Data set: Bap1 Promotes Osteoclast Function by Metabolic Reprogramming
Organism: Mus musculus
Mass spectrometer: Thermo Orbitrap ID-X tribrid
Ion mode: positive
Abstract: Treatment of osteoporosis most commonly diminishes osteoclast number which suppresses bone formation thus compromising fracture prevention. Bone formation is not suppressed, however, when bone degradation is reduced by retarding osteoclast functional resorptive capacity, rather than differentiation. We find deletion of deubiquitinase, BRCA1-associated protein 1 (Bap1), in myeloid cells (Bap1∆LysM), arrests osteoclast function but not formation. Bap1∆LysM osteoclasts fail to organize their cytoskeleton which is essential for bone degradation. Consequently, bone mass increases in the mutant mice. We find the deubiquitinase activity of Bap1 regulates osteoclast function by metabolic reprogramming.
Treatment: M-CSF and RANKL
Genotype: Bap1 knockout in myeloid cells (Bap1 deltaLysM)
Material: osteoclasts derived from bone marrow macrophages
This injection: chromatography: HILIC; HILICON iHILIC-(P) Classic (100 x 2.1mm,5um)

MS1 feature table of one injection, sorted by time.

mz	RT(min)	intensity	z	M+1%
133.063	7.62	1.3e4	-	-
148.087	7.62	1.0e4	-	-
444.380	7.62	8.7e3	-	-
143.118	7.62	6.5e3	-	-
101.060	7.62	6.2e3	-	-
154.086	7.62	6.0e3	-	-
108.081	7.62	5.8e3	-	-
173.082	7.62	5.5e3	-	-
422.036	7.66	8.7e4	1	13
114.066	7.66	8.1e4	-	-
427.095	7.66	5.4e4	-	-
459.085	7.66	3.4e4	-	-
307.122	7.66	1.8e4	-	-
111.067	7.66	1.7e4	-	-
202.109	7.66	1.1e4	-	-
243.074	7.66	1.0e4	-	-
763.025	7.66	1.0e4	-	-
108.056	7.66	9.8e3	-	-
497.259	7.66	8.7e3	-	-
122.098	7.66	8.2e3	-	-
102.129	7.66	7.9e3	-	-
186.112	7.66	7.5e3	-	-
162.128	7.66	5.5e3	-	-
153.077	7.66	5.1e3	-	-
239.164	7.66	4.6e3	-	-
126.103	7.66	4.4e3	-	-
174.087	7.66	4.0e3	-	-
531.408	7.66	4.0e3	-	-
228.159	7.66	3.8e3	-	-
124.087	7.69	8.7e4	-	-
207.124	7.69	2.7e4	-	-
426.991	7.69	2.6e4	-	-
295.150	7.69	1.0e4	-	-
448.973	7.69	8.4e3	-	-
97.040	7.69	7.8e3	-	-
320.109	7.69	6.8e3	-	-
145.097	7.69	6.5e3	-	-
210.113	7.69	5.7e3	-	-
128.107	7.69	5.2e3	-	-
349.118	7.69	4.6e3	-	-
249.119	7.69	4.4e3	-	-
147.055	7.69	4.3e3	-	-
177.114	7.69	3.9e3	-	-
135.092	7.69	3.9e3	-	-
254.175	7.69	3.8e3	-	-
272.150	7.69	3.5e3	-	-
277.103	7.72	6.9e4	-	-
302.054	7.72	5.9e4	-	-
324.036	7.72	1.0e4	-	-
391.182	7.72	8.8e3	-	-
405.173	7.72	7.5e3	-	-
386.131	7.72	5.6e3	-	-
292.103	7.72	5.5e3	-	-
186.124	7.72	5.4e3	-	-
283.175	7.72	5.4e3	-	-
76.039	7.72	4.9e3	-	-
137.107	7.72	4.6e3	-	-
165.051	7.72	3.8e3	-	-
263.087	7.75	1.1e5	1	13
654.186	7.75	8.2e4	1	29
327.596	7.75	2.6e4	-	-
285.069	7.75	1.8e4	-	-
192.050	7.75	1.7e4	-	-
128.954	7.75	8.9e3	-	-
274.092	7.75	6.6e3	-	-
237.911	7.75	5.6e3	-	-
173.128	7.75	5.3e3	-	-
227.128	7.75	4.3e3	-	-
236.164	7.75	4.0e3	-	-
268.048	7.78	9.3e3	-	-
310.113	7.78	9.3e3	-	-
814.239	7.78	6.8e3	-	-
134.081	7.78	6.4e3	-	-
87.067	7.78	5.0e3	-	-
384.771	7.78	4.5e3	-	-
147.092	7.78	3.5e3	-	-
190.097	7.78	3.3e3	-	-
205.118	7.81	3.9e4	-	-
887.335	7.81	2.5e4	1	39
238.038	7.81	2.0e4	-	-
233.124	7.81	1.9e4	-	-
870.308	7.81	1.3e4	-	-
892.290	7.81	1.0e4	-	-
347.167	7.81	1.0e4	-	-
80.049	7.81	5.5e3	-	-
115.070	7.81	4.7e3	-	-
474.269	7.81	3.5e3	-	-
249.072	7.85	5.2e4	-	-
86.096	7.85	2.9e4	-	-
510.194	7.85	2.3e4	2	38
505.257	7.85	1.5e4	-	-
164.921	7.85	1.3e4	-	-
141.091	7.85	6.9e3	-	-
99.044	7.85	6.1e3	-	-
116.037	7.85	5.9e3	-	-
175.071	7.85	5.3e3	-	-
508.003	7.88	1.4e5	1	10
340.081	7.88	7.4e4	-	-
91.029	7.88	6.9e4	-	-
652.170	7.88	2.8e4	1	29
529.973	7.88	2.7e4	-	-
142.939	7.88	2.5e4	-	-
276.196	7.88	1.6e4	1	28
529.985	7.88	1.5e4	-	-
262.888	7.88	1.2e4	-	-
570.999	7.88	1.2e4	-	-
362.063	7.88	9.4e3	-	-
111.080	7.88	9.0e3	-	-
519.314	7.88	6.8e3	-	-
198.953	7.88	6.2e3	-	-
349.135	7.88	5.4e3	-	-
336.202	7.88	5.3e3	-	-
198.185	7.88	4.7e3	-	-
604.385	7.91	5.5e4	1	39
305.146	7.91	1.8e4	-	-
715.650	7.91	1.5e4	-	-
834.926	7.91	1.4e4	-	-
715.365	7.91	1.3e4	-	-
319.161	7.91	1.2e4	-	-
834.758	7.91	1.2e4	-	-
715.937	7.91	1.1e4	-	-
645.411	7.91	1.0e4	-	-
587.619	7.91	9.5e3	3	61
244.191	7.91	8.7e3	-	-
415.205	7.91	8.2e3	-	-
114.103	7.91	6.3e3	-	-
115.050	7.91	5.0e3	-	-
161.096	7.91	4.7e3	-	-
948.213	7.94	7.8e4	2	70
947.962	7.94	4.7e4	2	184
684.256	7.94	3.4e4	-	-
715.508	7.94	2.4e4	-	-
834.590	7.94	1.9e4	-	-
372.545	7.94	9.6e3	-	-
944.143	7.94	9.1e3	-	-
164.107	7.94	6.0e3	-	-
102.129	7.94	5.8e3	-	-
237.149	7.94	4.4e3	-	-
590.090	7.97	6.4e4	1	17
404.026	7.97	4.6e4	-	-
484.277	7.97	4.0e4	1	21
766.064	7.97	2.6e4	-	-
337.172	7.97	1.3e4	-	-
689.211	7.97	8.8e3	-	-
612.072	7.97	7.4e3	-	-
153.091	7.97	5.8e3	-	-
262.140	8.00	9.8e4	1	10
104.071	8.00	7.2e4	-	-
277.103	8.00	4.8e4	-	-
444.032	8.00	4.2e4	-	-
228.196	8.00	2.5e4	-	-
693.197	8.00	2.4e4	-	-
259.092	8.00	2.4e4	-	-
832.756	8.00	2.0e4	-	-
618.074	8.00	1.8e4	-	-
777.884	8.00	1.7e4	-	-
618.199	8.00	1.3e4	-	-
713.791	8.00	1.2e4	-	-
320.109	8.00	1.1e4	-	-
194.118	8.00	9.1e3	-	-
323.145	8.00	7.3e3	-	-
173.082	8.00	5.8e3	-	-
161.082	8.00	5.7e3	-	-
263.087	8.04	7.4e4	-	-
706.083	8.04	2.6e4	-	-
706.226	8.04	1.8e4	-	-
823.928	8.04	1.2e4	-	-
714.220	8.04	8.9e3	-	-
139.075	8.04	7.4e3	-	-
618.325	8.04	6.5e3	-	-
74.096	8.07	1.0e5	-	-
245.077	8.07	4.7e4	-	-
796.907	8.07	3.6e4	2	91
711.127	8.07	2.1e4	-	-
617.948	8.07	2.0e4	-	-
706.369	8.07	1.7e4	-	-
714.078	8.07	1.7e4	-	-
823.428	8.07	1.4e4	3	77
291.082	8.07	1.4e4	-	-
134.045	8.07	1.4e4	-	-
778.134	8.07	1.3e4	-	-
200.176	8.07	1.3e4	-	-
309.138	8.07	1.1e4	-	-
428.037	8.07	1.1e4	-	-
194.104	8.07	1.1e4	-	-
271.054	8.07	1.0e4	-	-
188.074	8.07	7.4e3	-	-
188.128	8.07	7.1e3	-	-
195.138	8.07	7.1e3	-	-
338.342	8.07	7.0e3	-	-
126.091	8.07	5.2e3	-	-
128.107	8.07	4.6e3	-	-
128.118	8.07	4.6e3	-	-
225.135	8.07	4.3e3	-	-
119.086	8.07	3.9e3	-	-
249.072	8.10	1.3e5	1	7
104.071	8.10	7.9e4	1	4
111.092	8.10	2.0e4	-	-
823.596	8.10	1.6e4	-	-
705.939	8.10	1.4e4	-	-
705.796	8.10	1.2e4	-	-
651.115	8.10	1.1e4	-	-
306.093	8.10	1.1e4	-	-
141.102	8.10	8.5e3	-	-
96.056	8.10	8.3e3	-	-
121.076	8.10	6.1e3	-	-
403.233	8.10	5.6e3	-	-
153.102	8.10	5.1e3	-	-
270.148	8.10	5.1e3	-	-
180.102	8.10	5.0e3	-	-
153.066	8.10	4.8e3	-	-
484.117	8.13	5.0e4	-	-
173.478	8.13	3.6e4	-	-
309.166	8.13	2.0e4	-	-
669.079	8.13	2.0e4	-	-
104.107	8.13	2.0e4	-	-
919.235	8.13	1.9e4	1	57
667.170	8.13	1.8e4	-	-
153.289	8.13	1.6e4	-	-
153.291	8.13	1.4e4	-	-
68.351	8.13	1.4e4	-	-
68.350	8.13	1.1e4	-	-
88.113	8.13	9.6e3	-	-
250.051	8.13	9.3e3	-	-
138.103	8.13	9.0e3	-	-
146.165	8.13	6.7e3	-	-
213.094	8.13	6.1e3	-	-
239.164	8.13	5.9e3	-	-
74.071	8.13	4.6e3	-	-
171.113	8.16	1.1e5	-	-
556.138	8.16	6.5e4	1	13
68.240	8.16	3.9e4	-	-
613.136	8.16	2.2e4	-	-
308.081	8.16	1.9e4	-	-
397.262	8.16	1.7e4	-	-
353.211	8.16	1.6e4	-	-
122.098	8.16	1.5e4	-	-
190.107	8.16	1.5e4	-	-
149.082	8.16	1.5e4	-	-
203.086	8.16	1.3e4	-	-
383.218	8.16	1.2e4	-	-
129.077	8.16	1.2e4	-	-
133.063	8.16	1.1e4	-	-
192.088	8.16	1.0e4	-	-
215.139	8.16	8.2e3	-	-
377.130	8.16	6.9e3	-	-
283.175	8.16	6.5e3	-	-
173.129	8.16	6.3e3	-	-
212.165	8.16	4.9e3	-	-
139.112	8.16	4.3e3	-	-
789.123	8.19	9.6e4	1	20
316.162	8.19	2.4e4	-	-
811.105	8.19	1.8e4	-	-
120.056	8.19	1.3e4	-	-
119.060	8.19	4.7e3	-	-
355.019	8.22	1.6e4	-	-
351.224	8.22	1.4e4	-	-
681.356	8.22	1.1e4	-	-
146.981	8.25	1.1e5	-	-
612.128	8.25	1.9e4	-	-
378.058	8.25	1.4e4	-	-
153.077	8.25	6.4e3	-	-
709.506	8.25	4.7e3	-	-
186.160	8.28	6.2e4	-	-
279.686	8.28	3.9e4	2	37
993.906	8.28	3.7e4	-	-
993.103	8.28	1.3e4	-	-
141.114	8.28	9.9e3	-	-
302.146	8.28	8.6e3	-	-
701.925	8.28	8.0e3	-	-
701.500	8.28	5.7e3	-	-
621.319	8.31	1.3e5	-	-
621.444	8.31	1.2e5	-	-
621.569	8.31	1.2e5	-	-
710.507	8.31	1.1e5	-	-
621.193	8.31	9.1e4	2	59
827.755	8.31	8.9e4	-	-
993.705	8.31	5.5e4	-	-
993.504	8.31	4.6e4	-	-
641.154	8.31	3.5e4	1	28
994.106	8.31	2.9e4	-	-
621.820	8.31	2.9e4	-	-
78.897	8.31	9.8e3	-	-
97.991	8.31	9.1e3	-	-
115.075	8.31	8.8e3	-	-
816.248	8.31	8.1e3	-	-
164.067	8.31	8.1e3	-	-
820.755	8.31	7.8e3	-	-
338.342	8.31	7.8e3	-	-
78.898	8.31	7.6e3	-	-
679.067	8.31	7.5e3	-	-
78.882	8.31	7.2e3	-	-
619.319	8.31	7.1e3	-	-
155.118	8.31	6.9e3	-	-
699.359	8.31	6.6e3	-	-
78.913	8.31	5.9e3	-	-
211.133	8.31	4.6e3	-	-
441.271	8.31	4.4e3	-	-
310.087	8.31	4.3e3	-	-
255.159	8.31	4.0e3	-	-
132.077	8.34	9.1e4	-	-
256.030	8.34	4.9e4	-	-
993.303	8.34	4.0e4	1	36
194.085	8.34	3.9e4	-	-
621.068	8.34	3.6e4	1	39
621.945	8.34	1.9e4	-	-
215.016	8.34	1.2e4	-	-
703.644	8.34	9.6e3	-	-
619.065	8.34	9.4e3	-	-
236.998	8.34	9.3e3	-	-
78.881	8.34	9.2e3	-	-
165.051	8.34	8.6e3	-	-
109.101	8.34	8.1e3	-	-
412.962	8.34	8.0e3	-	-
212.101	8.34	7.0e3	-	-
707.505	8.34	5.9e3	-	-
258.028	8.34	5.9e3	-	-
857.916	8.34	5.8e3	-	-
124.084	8.34	5.3e3	-	-
139.018	8.34	5.2e3	-	-
215.128	8.34	5.2e3	-	-
87.067	8.34	4.8e3	-	-
262.237	8.34	4.0e3	-	-
114.066	8.37	8.4e4	-	-
375.224	8.37	5.8e4	1	22
606.085	8.37	4.5e4	1	20
188.116	8.37	3.7e4	-	-
274.041	8.37	3.0e4	-	-
123.040	8.37	2.5e4	-	-
390.968	8.37	1.6e4	-	-
289.980	8.37	8.0e3	-	-
178.975	8.37	7.6e3	-	-
297.057	8.37	7.5e3	-	-
141.066	8.37	6.9e3	-	-
169.086	8.37	6.7e3	-	-
141.051	8.37	6.2e3	-	-
820.585	8.37	5.1e3	-	-
100.024	8.37	4.8e3	-	-
444.032	8.41	3.4e4	-	-
575.132	8.41	2.5e4	-	-
712.363	8.41	2.3e4	-	-
365.049	8.41	1.6e4	-	-
392.551	8.41	1.5e4	-	-
711.933	8.41	9.9e3	-	-
705.929	8.41	8.0e3	-	-
111.080	8.41	7.9e3	-	-
186.124	8.41	5.1e3	-	-
187.108	8.41	4.1e3	-	-
712.220	8.44	2.6e4	-	-
712.077	8.44	1.4e4	-	-
831.089	8.44	1.2e4	-	-
712.649	8.44	1.2e4	-	-
306.076	8.44	5.8e3	-	-
712.506	8.47	2.7e4	-	-
830.922	8.47	2.0e4	-	-
226.155	8.47	1.7e4	-	-
484.976	8.47	1.2e4	-	-
468.526	8.47	9.1e3	-	-
143.118	8.47	7.0e3	-	-
703.930	8.47	6.1e3	-	-
181.122	8.47	5.5e3	-	-
624.365	8.50	1.1e4	3	57
152.107	8.50	1.0e4	-	-
438.246	8.50	1.0e4	-	-
468.776	8.50	1.0e4	-	-
105.954	8.50	5.3e3	-	-
100.051	8.53	8.4e3	-	-
159.149	8.53	7.4e3	-	-
103.790	8.53	5.1e3	-	-
111.080	8.53	5.1e3	-	-
344.228	8.53	3.7e3	-	-
105.104	8.56	5.6e4	-	-
113.107	8.56	7.1e3	-	-
377.948	8.56	6.5e3	-	-
137.065	8.56	6.4e3	-	-
95.086	8.56	6.2e3	-	-
438.899	8.56	5.9e3	-	-
531.408	8.56	5.1e3	-	-
104.425	8.56	4.3e3	-	-
332.186	8.56	4.1e3	-	-
173.479	8.60	3.5e4	-	-
680.480	8.60	1.3e4	-	-
133.063	8.60	1.2e4	-	-
255.945	8.60	9.6e3	-	-
750.790	8.60	8.1e3	-	-
148.114	8.60	6.7e3	-	-
141.091	8.60	6.3e3	-	-
212.164	8.60	5.1e3	-	-
160.087	8.60	4.5e3	-	-
85.040	8.60	4.4e3	-	-
104.109	8.63	1.2e5	-	-
104.110	8.63	4.8e4	-	-
550.881	8.63	4.0e4	-	-
257.978	8.63	3.6e4	1	13
104.112	8.63	3.1e4	-	-
416.873	8.63	2.2e4	-	-
239.967	8.63	2.1e4	-	-
280.994	8.63	1.9e4	-	-
704.863	8.63	1.6e4	-	-
594.845	8.63	1.2e4	-	-
